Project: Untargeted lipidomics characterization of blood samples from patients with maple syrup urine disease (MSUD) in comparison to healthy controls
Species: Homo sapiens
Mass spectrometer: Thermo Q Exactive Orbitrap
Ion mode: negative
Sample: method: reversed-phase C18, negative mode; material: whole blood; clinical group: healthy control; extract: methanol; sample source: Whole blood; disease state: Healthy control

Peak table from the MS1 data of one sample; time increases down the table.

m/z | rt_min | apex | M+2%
297.2074 | 0.50 | 1.2e4 | -
148.0756 | 0.50 | 9.3e3 | -
673.1873 | 0.51 | 1.3e5 | 9
140.0705 | 0.51 | 7.2e4 | -
251.1267 | 0.51 | 3.0e4 | -
141.0215 | 0.51 | 2.3e4 | -
150.0550 | 0.51 | 2.0e4 | -
545.1798 | 0.51 | 1.7e4 | -
255.2468 | 0.51 | 1.0e4 | -
322.1775 | 0.51 | 9.9e3 | -
251.1514 | 0.51 | 9.6e3 | -
216.1139 | 0.52 | 1.2e4 | -
204.0773 | 0.52 | 1.1e4 | -
288.1819 | 0.52 | 1.1e4 | -
195.1384 | 0.52 | 9.7e3 | -
717.3149 | 0.53 | 1.4e4 | -
256.1204 | 0.53 | 1.0e4 | -
181.0610 | 0.53 | 9.5e3 | -
187.0717 | 0.53 | 8.1e3 | -
296.1618 | 0.53 | 1.6e4 | -
231.0889 | 0.53 | 1.2e4 | -
196.0973 | 0.53 | 1.0e4 | -
318.9803 | 0.54 | 6.7e4 | -
216.1237 | 0.54 | 3.9e4 | -
198.1129 | 0.54 | 2.0e4 | -
209.1179 | 0.54 | 1.9e4 | -
317.9770 | 0.54 | 1.2e4 | -
161.8931 | 0.54 | 1.0e4 | -
255.2219 | 0.54 | 9.9e3 | -
184.1084 | 0.54 | 8.5e3 | -
157.1224 | 0.55 | 2.2e5 | -
362.9702 | 0.55 | 3.0e4 | -
202.0287 | 0.55 | 1.8e4 | -
775.6805 | 0.55 | 1.6e4 | -
160.0606 | 0.55 | 1.2e4 | -
329.2489 | 0.55 | 1.0e4 | -
223.1198 | 0.55 | 9.6e3 | -
311.2960 | 0.55 | 9.3e3 | -
241.0721 | 0.55 | 3.7e4 | -
327.1355 | 0.55 | 2.2e4 | -
483.1520 | 0.55 | 2.0e4 | -
215.1285 | 0.55 | 9.4e3 | -
448.3073 | 0.56 | 2.4e5 | 5
430.2965 | 0.56 | 1.6e4 | -
171.9460 | 0.57 | 1.2e4 | -
270.2159 | 0.57 | 8.5e3 | -
192.0659 | 0.58 | 2.1e5 | -
319.0084 | 0.58 | 1.9e4 | -
269.6285 | 0.58 | 1.5e4 | -
611.2514 | 0.58 | 1.4e4 | -
142.9237 | 0.58 | 1.1e4 | -
224.0855 | 0.58 | 9.8e3 | -
176.9802 | 0.58 | 8.8e3 | -
173.1036 | 0.58 | 7.9e3 | -
391.2859 | 0.59 | 4.9e4 | -
243.1964 | 0.59 | 9.0e3 | -
241.1445 | 0.59 | 8.2e3 | -
148.0393 | 0.59 | 1.5e4 | -
173.0711 | 0.59 | 1.0e4 | -
174.9331 | 0.59 | 8.9e3 | -
161.9346 | 0.59 | 8.2e3 | -
208.0975 | 0.60 | 1.6e4 | -
156.8938 | 0.60 | 1.5e4 | -
339.9924 | 0.60 | 8.1e3 | -
204.9399 | 0.61 | 8.6e3 | -
130.0577 | 0.61 | 8.3e3 | -
307.2645 | 0.61 | 7.8e3 | -
374.2552 | 0.61 | 2.0e4 | -
286.2027 | 0.61 | 1.3e4 | -
294.6196 | 0.61 | 1.1e4 | -
203.0561 | 0.61 | 9.1e3 | -
425.0809 | 0.61 | 8.5e3 | -
313.2388 | 0.61 | 8.3e3 | -
198.1243 | 0.61 | 7.7e3 | -
135.0439 | 0.62 | 4.1e4 | -
449.1503 | 0.62 | 1.4e4 | -
224.0277 | 0.62 | 8.7e3 | -
311.2231 | 0.63 | 1.2e5 | -
215.1648 | 0.63 | 3.2e4 | -
202.1079 | 0.63 | 2.2e4 | -
182.1178 | 0.63 | 1.2e4 | -
330.2652 | 0.63 | 1.0e4 | -
293.2125 | 0.63 | 1.0e4 | -
255.2465 | 0.63 | 1.0e4 | -
140.0453 | 0.63 | 9.9e3 | -
244.1377 | 0.63 | 9.7e3 | -
168.1021 | 0.64 | 2.7e4 | -
226.1446 | 0.64 | 1.1e4 | -
215.1034 | 0.64 | 1.1e4 | -
278.1510 | 0.64 | 1.1e4 | -
305.1618 | 0.64 | 1.0e4 | -
159.0765 | 0.64 | 9.4e3 | -
301.2175 | 0.64 | 9.2e3 | -
211.0974 | 0.64 | 8.8e3 | -
217.1189 | 0.64 | 8.0e3 | -
416.3100 | 0.64 | 7.9e3 | -
159.8929 | 0.65 | 1.6e4 | -
167.0704 | 0.65 | 1.1e4 | -
328.2366 | 0.65 | 9.6e3 | -
191.0190 | 0.65 | 7.9e3 | -
134.8638 | 0.65 | 7.1e3 | -
196.0972 | 0.66 | 7.8e3 | -
309.2801 | 0.67 | 9.0e3 | -
142.0399 | 0.67 | 7.9e3 | -
299.2230 | 0.67 | 7.6e3 | -
344.9981 | 0.68 | 1.0e4 | -
213.0769 | 0.68 | 1.0e4 | -
217.0391 | 0.68 | 7.5e3 | -
725.1873 | 0.68 | 1.0e4 | -
159.0139 | 0.69 | 7.9e3 | -
255.2468 | 0.70 | 1.1e4 | -
225.1357 | 0.70 | 8.3e3 | -
323.2229 | 0.70 | 7.7e3 | -
195.1384 | 0.70 | 5.9e4 | -
239.1651 | 0.70 | 3.3e4 | -
724.1844 | 0.70 | 1.9e4 | -
254.1511 | 0.70 | 1.0e4 | -
212.1401 | 0.70 | 9.8e3 | -
187.1081 | 0.70 | 7.7e3 | -
133.0130 | 0.71 | 1.1e4 | -
201.0876 | 0.71 | 8.6e3 | -
214.1890 | 0.71 | 7.9e3 | -
160.0870 | 0.72 | 1.2e4 | -
156.0768 | 0.72 | 1.2e4 | -
231.1430 | 0.72 | 1.0e4 | -
190.0979 | 0.72 | 8.9e4 | -
257.1507 | 0.72 | 4.1e4 | -
238.1196 | 0.72 | 3.0e4 | -
169.0610 | 0.72 | 2.6e4 | -
235.1198 | 0.72 | 2.1e4 | -
154.0499 | 0.72 | 1.8e4 | -
229.1189 | 0.72 | 1.6e4 | -
198.0879 | 0.72 | 1.4e4 | -
237.1356 | 0.72 | 1.2e4 | -
233.1406 | 0.72 | 1.0e4 | -
170.1258 | 0.72 | 9.6e3 | -
138.0742 | 0.72 | 9.0e3 | -
250.1450 | 0.72 | 8.5e3 | -
172.0970 | 0.73 | 2.5e4 | -
158.0813 | 0.73 | 2.2e4 | -
180.1021 | 0.73 | 1.7e4 | -
186.0777 | 0.73 | 1.5e4 | -
128.0897 | 0.73 | 1.2e4 | -
174.1127 | 0.73 | 1.1e4 | -
165.0184 | 0.73 | 1.1e4 | -
219.1136 | 0.73 | 1.1e4 | -
253.1558 | 0.73 | 1.0e4 | -
261.1456 | 0.73 | 9.4e3 | -
133.0758 | 0.73 | 8.4e3 | -
140.0341 | 0.73 | 7.7e3 | -
246.1249 | 0.74 | 1.4e4 | -
310.1775 | 0.74 | 1.4e4 | -
280.1667 | 0.74 | 9.9e3 | -
217.1190 | 0.74 | 8.8e3 | -
270.1542 | 0.74 | 7.7e3 | -
248.0800 | 0.74 | 1.4e5 | -
197.0925 | 0.74 | 9.4e4 | -
160.0507 | 0.74 | 1.6e4 | -
232.1199 | 0.74 | 1.4e4 | -
283.1104 | 0.74 | 1.3e4 | -
218.1296 | 0.74 | 1.3e4 | -
230.1044 | 0.74 | 1.2e4 | -
214.1083 | 0.74 | 1.1e4 | -
150.0298 | 0.74 | 9.8e3 | -
270.2158 | 0.74 | 8.8e3 | -
289.1302 | 0.74 | 8.2e3 | -
267.1141 | 0.75 | 1.2e5 | -
230.1395 | 0.75 | 8.2e4 | -
183.1131 | 0.75 | 7.1e4 | -
141.0657 | 0.75 | 3.4e4 | -
196.1085 | 0.75 | 3.2e4 | -
179.1011 | 0.75 | 3.0e4 | -
182.0815 | 0.75 | 2.5e4 | -
228.1239 | 0.75 | 2.3e4 | -
239.1400 | 0.75 | 2.1e4 | -
170.0926 | 0.75 | 1.9e4 | -
207.1246 | 0.75 | 1.8e4 | -
195.0769 | 0.75 | 1.8e4 | -
308.1618 | 0.75 | 1.7e4 | -
168.0657 | 0.75 | 1.7e4 | -
218.0932 | 0.75 | 1.6e4 | -
260.1406 | 0.75 | 1.3e4 | -
286.1663 | 0.75 | 1.3e4 | -
305.1618 | 0.75 | 1.1e4 | -
198.1242 | 0.75 | 1.1e4 | -
214.0982 | 0.75 | 9.4e3 | -
281.1507 | 0.75 | 8.8e3 | -
174.9331 | 0.75 | 8.4e3 | -
199.1082 | 0.76 | 2.0e4 | -
205.0977 | 0.76 | 1.8e4 | -
160.8917 | 0.76 | 1.8e4 | -
151.0696 | 0.76 | 1.5e4 | -
156.0557 | 0.76 | 1.2e4 | -
164.8945 | 0.76 | 1.1e4 | -
277.1306 | 0.76 | 1.0e4 | -
279.1463 | 0.76 | 1.0e4 | -
414.2945 | 0.76 | 9.4e3 | -
152.0899 | 0.76 | 9.2e3 | -
180.0770 | 0.77 | 3.0e4 | -
241.1556 | 0.77 | 1.1e4 | -
145.0760 | 0.77 | 1.1e4 | -
187.1080 | 0.77 | 1.0e4 | -
163.0503 | 0.77 | 9.8e3 | -
497.1678 | 0.77 | 9.0e4 | -
447.1347 | 0.77 | 4.1e4 | -
162.8924 | 0.77 | 2.4e4 | -
252.1355 | 0.77 | 2.1e4 | -
125.0343 | 0.77 | 1.3e4 | -
196.0973 | 0.77 | 8.2e3 | -
181.1087 | 0.77 | 7.5e3 | -
183.1382 | 0.78 | 7.5e4 | -
167.0704 | 0.78 | 8.0e3 | -
206.0930 | 0.79 | 4.1e4 | -
193.1088 | 0.79 | 2.4e4 | -
238.1561 | 0.79 | 1.6e4 | -
204.0774 | 0.79 | 1.6e4 | -
244.1201 | 0.79 | 1.6e4 | -
172.0617 | 0.79 | 1.1e4 | -
270.1362 | 0.79 | 9.9e3 | -
188.1285 | 0.79 | 9.6e3 | -
255.2467 | 0.79 | 9.3e3 | -
129.0180 | 0.79 | 8.2e3 | -
143.0450 | 0.80 | 1.6e5 | -
153.1023 | 0.80 | 1.5e5 | -
127.0864 | 0.80 | 1.3e5 | -
165.0660 | 0.80 | 6.0e4 | -
269.1509 | 0.80 | 5.9e4 | -
192.1136 | 0.80 | 5.5e4 | -
166.0864 | 0.80 | 5.3e4 | -
209.1291 | 0.80 | 4.6e4 | -
145.0510 | 0.80 | 4.3e4 | -
248.5817 | 0.80 | 4.1e4 | -
157.0972 | 0.80 | 4.0e4 | -
220.1088 | 0.80 | 3.4e4 | -
147.0666 | 0.80 | 3.4e4 | -
127.0500 | 0.80 | 3.1e4 | -
236.1039 | 0.80 | 3.0e4 | -
139.0501 | 0.80 | 2.9e4 | -
165.1024 | 0.80 | 2.6e4 | -
166.0612 | 0.80 | 2.2e4 | -
264.1356 | 0.80 | 1.7e4 | -
249.1357 | 0.80 | 1.7e4 | -
224.1038 | 0.80 | 1.7e4 | -
289.1671 | 0.80 | 1.7e4 | -
284.1617 | 0.80 | 1.7e4 | -
177.0661 | 0.80 | 1.6e4 | -
277.1671 | 0.80 | 1.5e4 | -
258.1358 | 0.80 | 1.4e4 | -
322.1774 | 0.80 | 1.4e4 | -
175.0868 | 0.80 | 1.4e4 | -
187.0616 | 0.80 | 1.4e4 | -
209.1040 | 0.80 | 1.2e4 | -
231.1430 | 0.80 | 1.2e4 | -
155.0452 | 0.80 | 1.1e4 | -
181.0610 | 0.80 | 1.1e4 | -
294.1462 | 0.80 | 1.1e4 | -
256.1203 | 0.80 | 1.1e4 | -
251.1514 | 0.80 | 1.0e4 | -
190.0615 | 0.80 | 1.0e4 | -
142.0399 | 0.80 | 1.0e4 | -
218.1042 | 0.80 | 9.7e3 | -
225.1357 | 0.80 | 9.6e3 | -
281.2407 | 0.80 | 9.4e3 | -
291.1464 | 0.80 | 9.3e3 | -
159.0554 | 0.80 | 9.0e3 | -
150.0662 | 0.81 | 1.7e5 | -
164.0820 | 0.81 | 1.6e5 | -
149.0709 | 0.81 | 1.2e5 | -
151.0866 | 0.81 | 1.0e5 | -
137.0708 | 0.81 | 9.7e4 | -
132.0555 | 0.81 | 8.7e4 | -
125.0707 | 0.81 | 8.5e4 | -
155.0816 | 0.81 | 7.4e4 | -
163.0867 | 0.81 | 6.5e4 | -
212.1037 | 0.81 | 6.1e4 | -
162.0663 | 0.81 | 5.0e4 | -
179.0817 | 0.81 | 4.7e4 | -
139.0865 | 0.81 | 4.7e4 | -
194.0928 | 0.81 | 4.6e4 | -
182.0927 | 0.81 | 4.5e4 | -
224.1403 | 0.81 | 3.9e4 | -
136.0504 | 0.81 | 3.7e4 | -
234.1246 | 0.81 | 3.2e4 | -
135.0552 | 0.81 | 3.0e4 | -
219.1247 | 0.81 | 2.8e4 | -
168.1133 | 0.81 | 2.7e4 | -
250.1561 | 0.81 | 2.6e4 | -
147.0553 | 0.81 | 2.3e4 | -
171.1130 | 0.81 | 2.2e4 | -
157.0609 | 0.81 | 2.1e4 | -
177.1024 | 0.81 | 2.1e4 | -
275.1514 | 0.81 | 2.1e4 | -
175.0616 | 0.81 | 2.0e4 | -
170.0814 | 0.81 | 2.0e4 | -
140.0817 | 0.81 | 2.0e4 | -
233.1041 | 0.81 | 1.9e4 | -
221.1041 | 0.81 | 1.9e4 | -
283.1665 | 0.81 | 1.8e4 | -
133.0509 | 0.81 | 1.5e4 | -
165.0772 | 0.81 | 1.5e4 | -
449.1504 | 0.81 | 1.4e4 | -
245.1403 | 0.81 | 1.4e4 | -
225.1606 | 0.81 | 1.4e4 | -
232.1090 | 0.81 | 1.4e4 | -
210.0880 | 0.81 | 1.4e4 | -
207.0883 | 0.81 | 1.4e4 | -
128.0704 | 0.81 | 1.4e4 | -
206.1294 | 0.81 | 1.3e4 | -
158.0714 | 0.81 | 1.3e4 | -
222.0882 | 0.81 | 1.3e4 | -
146.0348 | 0.81 | 1.3e4 | -
200.0929 | 0.81 | 1.2e4 | -
267.1352 | 0.81 | 1.2e4 | -
246.1356 | 0.81 | 1.1e4 | -
223.1197 | 0.81 | 1.1e4 | -
167.1180 | 0.81 | 1.1e4 | -
140.0454 | 0.81 | 1.0e4 | -
174.0766 | 0.81 | 1.0e4 | -
173.0711 | 0.81 | 9.1e3 | -
214.1890 | 0.81 | 8.7e3 | -
202.0723 | 0.81 | 8.2e3 | -
131.0353 | 0.81 | 3.5e4 | -
247.1199 | 0.81 | 2.0e4 | -
268.1172 | 0.81 | 2.0e4 | -
191.1012 | 0.81 | 1.2e4 | -
198.0959 | 0.81 | 1.2e4 | -
184.1084 | 0.81 | 1.1e4 | -
265.1307 | 0.81 | 1.0e4 | -
263.1150 | 0.81 | 9.5e3 | -
216.0886 | 0.81 | 8.9e3 | -
271.1193 | 0.81 | 8.2e3 | -
194.0816 | 0.83 | 3.4e4 | -
249.0778 | 0.83 | 1.4e4 | -
216.1139 | 0.83 | 1.3e4 | -
282.1461 | 0.83 | 1.1e4 | -
611.2509 | 0.83 | 1.0e4 | -
138.0660 | 0.83 | 2.7e4 | -
188.0921 | 0.83 | 1.8e4 | -
165.0853 | 0.83 | 1.4e4 | -
193.0725 | 0.83 | 1.1e4 | -
177.0854 | 0.83 | 9.1e3 | -
303.1459 | 0.83 | 9.0e3 | -
151.0614 | 0.83 | 8.5e3 | -
463.3071 | 0.84 | 3.9e4 | -
137.0344 | 0.84 | 2.4e4 | -
131.0602 | 0.84 | 1.9e4 | -
152.0454 | 0.84 | 1.7e4 | -
245.1505 | 0.84 | 1.5e4 | -
152.0900 | 0.84 | 9.5e3 | -
130.0497 | 0.85 | 1.4e4 | -
315.1930 | 0.85 | 8.8e3 | -
212.0933 | 0.85 | 7.4e3 | -
368.9767 | 0.85 | 1.0e5 | -
412.9668 | 0.85 | 7.4e4 | -
156.0656 | 0.85 | 2.3e4 | -
135.8936 | 0.85 | 1.7e4 | -
161.0823 | 0.85 | 1.6e4 | -
411.2027 | 0.85 | 1.2e4 | -
278.1513 | 0.85 | 1.2e4 | -
205.0724 | 0.85 | 1.1e4 | -
159.0139 | 0.85 | 9.8e3 | -
227.1029 | 0.85 | 9.3e3 | -
256.1303 | 0.85 | 7.9e3 | -
134.8934 | 0.86 | 1.2e5 | -
212.1115 | 0.86 | 1.6e4 | -
251.1150 | 0.86 | 1.5e4 | -
198.0776 | 0.86 | 1.3e4 | -
255.2459 | 0.86 | 9.7e3 | -
163.0503 | 0.86 | 9.3e3 | -
184.1165 | 0.86 | 7.6e3 | -
200.0823 | 0.86 | 6.7e3 | -
136.8904 | 0.87 | 4.7e4 | -
223.1337 | 0.87 | 1.6e4 | -
215.1285 | 0.87 | 8.0e3 | -
165.0912 | 0.87 | 7.6e3 | -
397.2234 | 0.88 | 1.2e4 | -
219.1136 | 0.88 | 9.1e3 | -
414.2943 | 0.88 | 8.9e3 | -
251.1515 | 0.89 | 1.1e4 | -
222.0769 | 0.89 | 1.3e4 | -
255.2468 | 0.89 | 1.1e4 | -
289.1302 | 0.89 | 9.9e3 | -
279.1969 | 0.89 | 9.7e3 | -
243.1601 | 0.89 | 8.7e3 | -
389.2698 | 0.89 | 8.0e3 | -
163.0755 | 0.89 | 7.2e3 | -
148.0757 | 0.90 | 9.0e3 | -
215.1649 | 0.90 | 8.8e3 | -
208.9497 | 0.91 | 1.2e4 | -
322.1774 | 0.91 | 8.3e3 | -
305.1616 | 0.91 | 7.4e3 | -
201.0875 | 0.91 | 7.2e3 | -
235.1451 | 0.92 | 9.2e3 | -
327.1354 | 0.94 | 1.6e4 | -
315.1820 | 0.95 | 8.2e3 | -
241.1445 | 0.95 | 7.9e3 | -
187.1081 | 0.95 | 6.8e3 | -
139.0753 | 0.95 | 6.7e3 | -
204.9400 | 0.95 | 6.7e3 | -
505.9882 | 0.95 | 6.5e3 | -
